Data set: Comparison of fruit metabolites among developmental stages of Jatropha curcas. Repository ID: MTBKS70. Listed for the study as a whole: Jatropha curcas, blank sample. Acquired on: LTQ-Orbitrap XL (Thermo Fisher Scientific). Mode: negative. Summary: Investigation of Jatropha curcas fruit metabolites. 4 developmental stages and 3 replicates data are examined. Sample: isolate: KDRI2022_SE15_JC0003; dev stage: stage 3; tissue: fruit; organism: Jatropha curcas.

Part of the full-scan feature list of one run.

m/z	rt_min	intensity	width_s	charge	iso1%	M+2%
161.045	30.85	3.4e6	46	1	6	1
101.024	30.94	2.0e6	16	-	-	-
179.056	31.00	1.6e7	12	1	0	-
207.059	31.06	1.8e6	264	-	-	-
329.232	31.33	5.7e6	12	1	18	1
179.056	31.38	1.6e7	11	-	-	-
160.956	31.56	2.7e6	55	-	-	-
434.238	31.88	1.6e6	90	-	-	-
101.024	31.94	1.9e6	58	-	-	-
433.235	32.00	8.1e6	98	-	-	-
344.978	32.00	1.3e6	12	1	6	-
280.982	32.00	9.9e5	12	-	-	-
179.056	32.09	1.5e7	37	-	-	-
179.056	32.26	1.4e7	7	-	-	-
101.024	32.41	1.9e6	24	-	-	-
160.956	32.52	2.6e6	88	-	-	-
659.393	32.82	7.9e5	884	-	-	-
179.056	32.88	1.4e7	14	-	-	-
101.024	32.88	1.8e6	28	-	-	-
179.056	33.11	1.5e7	41	-	-	-
226.064	33.14	1.4e6	228	-	-	-
160.956	33.20	2.6e6	16	-	-	-
143.035	33.58	9.2e5	278	-	-	-
160.956	33.76	2.8e6	28	-	-	-
179.056	33.79	1.3e7	16	-	-	-
341.232	33.97	1.4e6	11	1	23	-
161.045	34.05	3.0e6	122	-	-	-
179.056	34.08	1.3e7	9	-	-	-
162.953	34.29	1.8e6	256	1	7	-
101.024	34.35	1.9e6	122	-	-	-
113.024	34.38	1.7e6	234	-	-	-
119.035	34.41	1.2e6	162	-	-	-
179.056	34.70	1.4e7	39	-	-	-
160.956	34.99	2.9e6	78	-	-	-
207.059	34.99	2.0e6	266	-	-	-
697.210	34.99	1.2e6	812	-	-	-
179.056	35.02	1.2e7	7	-	-	-
179.056	35.23	1.2e7	7	-	-	-
101.024	35.32	1.8e6	71	-	-	-
162.953	35.35	2.0e6	78	-	-	-
